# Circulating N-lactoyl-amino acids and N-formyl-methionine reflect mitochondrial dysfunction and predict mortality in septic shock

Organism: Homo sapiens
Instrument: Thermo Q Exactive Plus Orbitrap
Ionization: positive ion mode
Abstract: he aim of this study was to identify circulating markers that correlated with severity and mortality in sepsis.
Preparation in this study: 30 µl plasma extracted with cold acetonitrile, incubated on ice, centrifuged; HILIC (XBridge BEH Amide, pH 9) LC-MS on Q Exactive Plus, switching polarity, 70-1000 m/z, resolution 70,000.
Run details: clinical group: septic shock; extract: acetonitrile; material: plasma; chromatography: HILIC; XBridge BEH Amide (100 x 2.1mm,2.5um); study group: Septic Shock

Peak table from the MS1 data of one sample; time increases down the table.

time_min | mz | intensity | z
6.50 | 286.916 | 1.2e5 | -
6.50 | 108.056 | 1.2e5 | -
6.50 | 270.885 | 1.1e5 | -
6.50 | 320.083 | 1.0e5 | -
6.50 | 253.079 | 9.1e4 | -
6.50 | 145.097 | 8.1e4 | -
6.52 | 118.086 | 1.5e6 | 1
6.52 | 171.169 | 1.0e6 | -
6.52 | 372.190 | 9.1e5 | -
6.52 | 365.203 | 7.3e5 | 1
6.52 | 298.101 | 5.6e5 | 1
6.52 | 157.061 | 5.2e5 | 1
6.52 | 462.175 | 4.9e5 | 1
6.52 | 286.103 | 3.5e5 | 1
6.52 | 101.071 | 3.3e5 | -
6.52 | 74.096 | 2.5e5 | -
6.52 | 371.223 | 2.4e5 | -
6.52 | 306.852 | 2.3e5 | -
6.52 | 135.096 | 2.1e5 | -
6.52 | 136.062 | 1.6e5 | -
6.52 | 180.894 | 1.6e5 | -
6.52 | 141.066 | 1.6e5 | -
6.52 | 371.187 | 1.3e5 | -
6.52 | 115.050 | 1.2e5 | -
6.52 | 137.071 | 1.1e5 | -
6.52 | 270.100 | 1.0e5 | -
6.52 | 426.800 | 9.7e4 | -
6.52 | 205.118 | 9.3e4 | -
6.52 | 166.916 | 8.2e4 | -
6.54 | 160.060 | 1.5e6 | -
6.54 | 132.066 | 8.2e5 | -
6.54 | 382.837 | 7.7e5 | -
6.54 | 146.027 | 6.6e5 | 1
6.54 | 172.072 | 6.3e5 | -
6.54 | 102.055 | 6.0e5 | -
6.54 | 284.870 | 4.8e5 | -
6.54 | 183.965 | 3.8e5 | -
6.54 | 175.071 | 3.8e5 | 1
6.54 | 213.087 | 3.5e5 | 1
6.54 | 137.983 | 3.4e5 | -
6.54 | 309.129 | 3.1e5 | -
6.54 | 247.092 | 2.9e5 | -
6.54 | 148.060 | 2.9e5 | -
6.54 | 502.786 | 2.8e5 | -
6.54 | 171.076 | 2.7e5 | 1
6.54 | 278.862 | 2.6e5 | -
6.54 | 298.053 | 2.4e5 | -
6.54 | 86.060 | 2.4e5 | -
6.54 | 274.092 | 2.2e5 | 1
6.54 | 404.818 | 2.2e5 | -
6.54 | 257.932 | 2.0e5 | -
6.54 | 435.016 | 2.0e5 | -
6.54 | 238.092 | 2.0e5 | -
6.54 | 158.912 | 1.9e5 | -
6.54 | 264.884 | 1.8e5 | -
6.54 | 204.123 | 1.8e5 | -
6.54 | 240.906 | 1.7e5 | -
6.54 | 144.934 | 1.7e5 | -
6.54 | 292.103 | 1.7e5 | -
6.54 | 250.038 | 1.5e5 | -
6.54 | 325.052 | 1.5e5 | -
6.54 | 133.028 | 1.5e5 | -
6.54 | 228.098 | 1.4e5 | -
6.54 | 106.050 | 1.3e5 | -
6.54 | 174.087 | 1.3e5 | -
6.54 | 454.155 | 1.1e5 | -
6.54 | 285.119 | 1.1e5 | -
6.54 | 112.051 | 1.1e5 | -
6.54 | 413.034 | 1.1e5 | -
6.54 | 622.735 | 1.1e5 | -
6.54 | 168.066 | 9.7e4 | -
6.54 | 242.015 | 8.6e4 | -
6.54 | 254.139 | 8.1e4 | -
6.54 | 384.832 | 8.1e4 | -
6.56 | 412.084 | 7.0e5 | 1
6.56 | 88.076 | 5.2e5 | 1
6.56 | 231.098 | 3.3e5 | -
6.56 | 241.070 | 3.3e5 | 2
6.56 | 362.151 | 1.7e5 | -
6.56 | 398.811 | 1.4e5 | -
6.56 | 70.065 | 1.4e5 | -
6.56 | 456.998 | 1.3e5 | -
6.56 | 192.050 | 9.6e4 | -
6.56 | 656.201 | 9.0e4 | -
6.56 | 152.071 | 8.3e4 | -
6.56 | 214.032 | 8.1e4 | -
6.58 | 143.118 | 1.0e6 | 1
6.58 | 400.052 | 4.6e5 | 2
6.58 | 122.027 | 1.3e5 | -
6.58 | 300.844 | 1.0e5 | -
6.58 | 434.066 | 9.5e4 | -
6.60 | 75.055 | 2.7e5 | -
6.62 | 241.129 | 9.0e5 | 1
6.62 | 169.058 | 6.4e5 | -
6.62 | 122.081 | 6.2e5 | -
6.62 | 142.948 | 2.2e5 | -
6.62 | 162.076 | 1.5e5 | -
6.62 | 157.074 | 1.4e5 | -
6.62 | 147.113 | 9.0e4 | -
6.64 | 365.174 | 2.6e5 | -
6.64 | 414.045 | 2.0e5 | -
6.64 | 127.050 | 1.8e5 | -
6.64 | 262.103 | 1.6e5 | -
6.66 | 159.076 | 7.4e5 | -
6.66 | 88.039 | 3.9e5 | -
6.66 | 191.103 | 3.6e5 | -
6.66 | 78.768 | 2.9e5 | -
6.66 | 171.149 | 2.8e5 | -
6.66 | 74.060 | 2.7e5 | -
6.66 | 158.092 | 1.8e5 | -
6.66 | 144.085 | 1.6e5 | -
6.66 | 134.045 | 1.4e5 | -
6.66 | 72.081 | 1.4e5 | -
6.66 | 256.300 | 9.6e4 | -
6.68 | 75.947 | 4.1e5 | -
6.68 | 349.017 | 3.0e5 | -
6.68 | 145.097 | 2.2e5 | -
6.68 | 85.076 | 1.4e5 | -
6.68 | 190.084 | 9.1e4 | -
6.70 | 346.009 | 1.3e6 | -
6.70 | 915.226 | 1.2e6 | 1
6.70 | 114.055 | 1.1e6 | -
6.70 | 351.150 | 1.1e6 | -
6.70 | 645.117 | 8.9e5 | 1
6.70 | 88.039 | 8.3e5 | -
6.70 | 86.060 | 7.8e5 | -
6.70 | 146.044 | 3.7e5 | -
6.70 | 175.031 | 3.5e5 | -
6.70 | 73.399 | 2.1e5 | -
6.70 | 176.055 | 2.0e5 | -
6.70 | 73.524 | 1.7e5 | -
6.70 | 99.092 | 1.5e5 | -
6.70 | 236.089 | 1.5e5 | -
6.70 | 97.076 | 1.1e5 | -
6.72 | 953.172 | 1.1e6 | 1
6.72 | 186.539 | 1.0e6 | -
6.72 | 73.273 | 8.3e5 | -
6.72 | 371.075 | 7.5e5 | -
6.72 | 349.054 | 6.8e5 | -
6.72 | 287.054 | 5.7e5 | -
6.72 | 73.452 | 5.7e5 | -
6.72 | 991.120 | 5.2e5 | -
6.72 | 627.128 | 4.5e5 | -
6.72 | 166.026 | 4.3e5 | -
6.72 | 665.076 | 4.2e5 | -
6.72 | 83.060 | 3.8e5 | -
6.72 | 339.035 | 3.7e5 | -
6.72 | 328.081 | 3.6e5 | -
6.72 | 369.001 | 3.0e5 | -
6.72 | 307.113 | 2.6e5 | -
6.72 | 82.759 | 2.6e5 | -
6.72 | 77.800 | 2.5e5 | -
6.72 | 676.047 | 1.7e5 | -
6.72 | 760.584 | 8.4e4 | -
6.74 | 496.565 | 9.4e5 | -
6.74 | 334.041 | 2.9e5 | -
6.74 | 217.082 | 2.1e5 | -
6.74 | 125.986 | 1.4e5 | -
6.74 | 85.040 | 1.2e5 | -
6.76 | 429.023 | 5.9e5 | -
6.76 | 99.055 | 2.4e5 | -
6.76 | 507.055 | 2.3e5 | -
6.76 | 75.947 | 2.1e5 | -
6.76 | 140.002 | 1.6e5 | -
6.78 | 203.139 | 3.7e5 | -
6.78 | 683.064 | 3.6e5 | -
6.78 | 315.050 | 2.7e5 | -
6.78 | 393.057 | 1.3e5 | -
6.78 | 314.897 | 1.3e5 | -
6.78 | 975.153 | 1.2e5 | -
6.78 | 254.139 | 8.8e4 | -
6.80 | 523.072 | 6.0e5 | 1
6.80 | 325.052 | 1.6e5 | -
6.80 | 124.037 | 1.2e5 | -
6.80 | 379.046 | 1.1e5 | -
6.80 | 372.101 | 1.0e5 | -
6.80 | 758.569 | 8.0e4 | -
6.82 | 315.055 | 5.0e5 | -
6.82 | 375.008 | 3.0e5 | -
6.82 | 351.159 | 2.5e5 | -
6.82 | 315.110 | 2.4e5 | -
6.82 | 545.054 | 2.0e5 | -
6.82 | 733.230 | 1.8e5 | 2
6.82 | 264.119 | 1.1e5 | -
6.82 | 137.071 | 9.7e4 | -
6.82 | 315.121 | 9.6e4 | -
6.82 | 309.129 | 9.6e4 | -
6.82 | 144.085 | 9.5e4 | -
6.84 | 162.112 | 1.0e6 | -
6.84 | 337.061 | 7.5e5 | -
6.84 | 215.016 | 5.7e5 | 1
6.84 | 731.730 | 2.2e5 | 2
6.84 | 667.099 | 2.0e5 | -
6.84 | 629.152 | 1.5e5 | -
6.84 | 451.005 | 1.5e5 | -
6.84 | 266.160 | 8.0e4 | -
6.84 | 268.102 | 7.9e4 | -
6.88 | 131.082 | 1.2e6 | 1
6.88 | 129.066 | 8.2e5 | -
6.88 | 323.181 | 5.3e5 | 1
6.88 | 473.149 | 3.0e5 | 1
6.88 | 329.201 | 1.9e5 | -
6.88 | 403.084 | 1.8e5 | -
6.88 | 451.167 | 1.2e5 | -
6.88 | 73.076 | 1.1e5 | -
6.88 | 204.123 | 9.9e4 | -
6.90 | 236.998 | 4.3e5 | 1
6.90 | 351.212 | 4.3e5 | 1
6.90 | 337.196 | 4.2e5 | -
6.90 | 241.070 | 2.2e5 | -
6.90 | 357.233 | 1.6e5 | -
6.90 | 343.216 | 1.6e5 | -
6.90 | 161.038 | 1.2e5 | -
6.90 | 174.087 | 1.2e5 | -
6.90 | 258.980 | 1.1e5 | -
6.90 | 338.065 | 8.2e4 | -
6.92 | 177.087 | 5.4e5 | -
6.92 | 317.056 | 3.0e5 | -
6.92 | 175.071 | 1.1e5 | -
6.92 | 416.127 | 8.6e4 | -
6.94 | 84.044 | 1.0e6 | -
6.94 | 114.066 | 6.3e5 | -
6.94 | 88.076 | 5.8e5 | -
6.94 | 450.158 | 2.0e5 | -
6.94 | 171.076 | 1.8e5 | -
6.94 | 359.043 | 1.7e5 | -
6.94 | 342.188 | 1.3e5 | -
6.94 | 117.074 | 1.0e5 | -
6.94 | 347.017 | 8.8e4 | -
6.96 | 522.203 | 1.2e6 | 1
6.96 | 350.228 | 4.1e5 | 1
6.96 | 325.113 | 3.6e5 | 1
6.96 | 257.074 | 2.1e5 | -
6.96 | 487.166 | 1.5e5 | 1
6.96 | 85.028 | 1.4e5 | -
6.96 | 356.249 | 1.3e5 | -
6.96 | 277.139 | 1.2e5 | -
6.96 | 97.028 | 8.9e4 | -
6.98 | 527.158 | 1.2e6 | 1
6.98 | 157.061 | 3.9e5 | -
6.98 | 543.132 | 2.4e5 | 1
6.98 | 101.071 | 2.0e5 | -
6.98 | 162.076 | 1.2e5 | -
6.98 | 176.103 | 1.2e5 | -
6.98 | 300.167 | 1.0e5 | -
6.98 | 145.050 | 9.1e4 | -
6.98 | 317.132 | 8.2e4 | -
7.00 | 110.071 | 1.2e6 | 1
7.00 | 332.193 | 2.8e5 | 1
7.00 | 239.139 | 2.7e5 | -
7.00 | 218.150 | 1.4e5 | -
7.00 | 347.121 | 1.2e5 | -
7.02 | 359.124 | 1.1e5 | -
7.04 | 291.155 | 8.7e5 | 1
7.04 | 247.140 | 3.5e5 | -
7.04 | 331.147 | 3.3e5 | 1
7.04 | 297.175 | 2.8e5 | -
7.04 | 219.134 | 1.6e5 | -
7.04 | 142.026 | 1.4e5 | -
7.04 | 314.182 | 1.1e5 | -
7.04 | 255.134 | 9.8e4 | -
7.06 | 84.081 | 1.7e5 | -
7.06 | 185.032 | 9.7e4 | -
7.08 | 263.013 | 1.4e6 | 1
7.08 | 284.995 | 3.4e5 | -
7.08 | 306.977 | 9.8e4 | -
7.08 | 280.984 | 8.6e4 | -
7.08 | 324.165 | 8.2e4 | -
7.08 | 304.162 | 8.0e4 | -
7.10 | 278.987 | 6.2e5 | -
7.10 | 322.077 | 1.8e5 | -
7.16 | 118.086 | 1.4e6 | -
7.16 | 170.092 | 1.2e6 | -
7.16 | 233.150 | 1.1e6 | 1
7.16 | 225.123 | 4.8e5 | 1
7.16 | 120.066 | 4.8e5 | -
7.16 | 193.010 | 2.7e5 | -
7.16 | 104.071 | 2.7e5 | -
7.16 | 133.061 | 2.3e5 | -
7.16 | 93.065 | 2.2e5 | -
7.16 | 144.102 | 1.9e5 | -
7.16 | 193.036 | 1.4e5 | -
7.16 | 132.102 | 1.3e5 | -
7.16 | 150.058 | 1.2e5 | -
7.16 | 120.011 | 1.2e5 | -
7.16 | 242.090 | 1.1e5 | -
7.16 | 177.999 | 8.2e4 | -
7.18 | 724.722 | 1.2e6 | 2
7.18 | 223.075 | 9.3e5 | 1
7.18 | 204.134 | 7.8e5 | 1
7.18 | 146.027 | 7.1e5 | -
7.18 | 196.010 | 6.1e5 | 1
7.18 | 90.055 | 4.4e5 | -
7.18 | 245.057 | 2.8e5 | 1
7.18 | 166.086 | 2.3e5 | 1
7.18 | 226.116 | 2.3e5 | -
7.18 | 182.081 | 1.7e5 | -
7.18 | 261.031 | 1.4e5 | -
7.18 | 219.047 | 8.4e4 | -
7.18 | 100.022 | 8.4e4 | -
7.20 | 224.113 | 1.0e5 | -
7.23 | 302.135 | 3.4e5 | 1
7.23 | 205.118 | 1.8e5 | -
7.23 | 120.081 | 1.4e5 | -
7.23 | 370.074 | 1.1e5 | -
7.23 | 214.015 | 8.5e4 | -
7.23 | 735.713 | 8.5e4 | 2
7.25 | 276.155 | 3.9e5 | 1
7.25 | 265.176 | 2.2e5 | 1
7.25 | 257.180 | 1.7e5 | -
7.25 | 298.137 | 1.1e5 | -
7.25 | 271.196 | 8.1e4 | -
7.27 | 251.160 | 5.0e5 | 1
7.27 | 109.060 | 1.1e5 | -
7.27 | 247.165 | 1.1e5 | -
7.29 | 178.059 | 1.2e5 | -
7.31 | 169.058 | 2.9e5 | -
7.31 | 206.055 | 1.7e5 | 1
7.31 | 243.156 | 1.7e5 | -
7.31 | 318.202 | 9.1e4 | -
7.31 | 262.051 | 8.1e4 | -
7.33 | 304.187 | 8.7e4 | -
7.33 | 168.946 | 8.3e4 | -
7.35 | 304.162 | 2.7e5 | -
7.38 | 122.081 | 8.1e5 | -
7.40 | 279.155 | 1.3e5 | -
7.46 | 276.155 | 2.7e5 | -
7.53 | 689.210 | 4.6e5 | 1
7.53 | 684.255 | 3.0e5 | 1
7.53 | 172.108 | 2.2e5 | -
7.53 | 203.138 | 1.3e5 | 1
7.53 | 244.165 | 1.1e5 | -
7.53 | 667.228 | 8.2e4 | -
7.55 | 203.143 | 3.2e5 | 1
7.55 | 375.224 | 1.2e5 | -
7.55 | 188.115 | 1.0e5 | -
7.55 | 71.060 | 9.5e4 | -
7.57 | 204.148 | 6.0e5 | 1
7.57 | 70.065 | 1.4e5 | -
7.59 | 158.129 | 3.4e5 | 1
7.63 | 164.930 | 7.5e5 | -
7.63 | 75.055 | 3.8e5 | -
7.63 | 399.144 | 2.4e5 | 1
7.63 | 186.912 | 2.0e5 | -
7.63 | 136.062 | 1.4e5 | -
7.63 | 284.889 | 1.1e5 | -
7.63 | 155.129 | 1.0e5 | -
7.65 | 128.954 | 1.1e6 | -
7.65 | 142.948 | 1.1e6 | -
7.65 | 114.091 | 5.3e5 | -
7.65 | 242.642 | 4.1e5 | 2
7.65 | 118.123 | 3.5e5 | -
7.65 | 144.927 | 3.1e5 | -
7.65 | 262.907 | 2.5e5 | -
7.65 | 357.122 | 1.7e5 | 1
7.65 | 158.922 | 1.1e5 | -
7.76 | 117.102 | 2.5e5 | 1
7.80 | 188.139 | 5.5e5 | 1
7.80 | 180.904 | 2.0e5 | -
7.83 | 279.686 | 1.4e5 | 2
7.87 | 174.124 | 1.3e5 | -
7.89 | 232.166 | 1.2e5 | -
7.93 | 220.925 | 1.3e5 | -
7.96 | 144.113 | 1.3e5 | -
8.00 | 70.065 | 3.2e5 | -
8.04 | 197.101 | 1.1e6 | 1
8.04 | 122.081 | 4.9e5 | -
8.04 | 219.083 | 3.3e5 | -
8.04 | 295.078 | 1.1e5 | -
8.04 | 275.038 | 8.9e4 | -
8.04 | 146.081 | 8.5e4 | -
8.06 | 112.087 | 2.8e5 | -
8.06 | 177.061 | 2.4e5 | -
8.06 | 145.108 | 2.1e5 | -
8.06 | 146.092 | 9.6e4 | -
8.06 | 129.113 | 9.0e4 | -
8.08 | 155.079 | 2.5e5 | -
8.08 | 85.076 | 1.8e5 | -
8.08 | 213.075 | 1.5e5 | -
8.10 | 88.076 | 6.3e5 | -
8.10 | 80.049 | 4.1e5 | -
8.10 | 349.230 | 2.4e5 | -
8.10 | 157.108 | 1.5e5 | -
8.12 | 158.092 | 7.0e5 | 1
8.12 | 143.082 | 6.6e5 | -
8.12 | 70.065 | 6.3e5 | 1
8.12 | 134.100 | 5.9e5 | 1
8.12 | 252.134 | 3.4e5 | 1
8.12 | 311.035 | 2.9e5 | -
8.12 | 97.076 | 1.4e5 | -
8.12 | 327.009 | 9.5e4 | -
8.14 | 99.092 | 9.2e5 | -
8.14 | 132.077 | 3.7e5 | -
8.14 | 359.164 | 3.5e5 | -
8.14 | 147.107 | 3.2e5 | -
8.14 | 218.150 | 1.6e5 | 1
8.14 | 161.121 | 1.2e5 | -
8.14 | 114.103 | 9.2e4 | -
8.14 | 527.251 | 8.0e4 | -
8.16 | 191.139 | 1.1e6 | 1
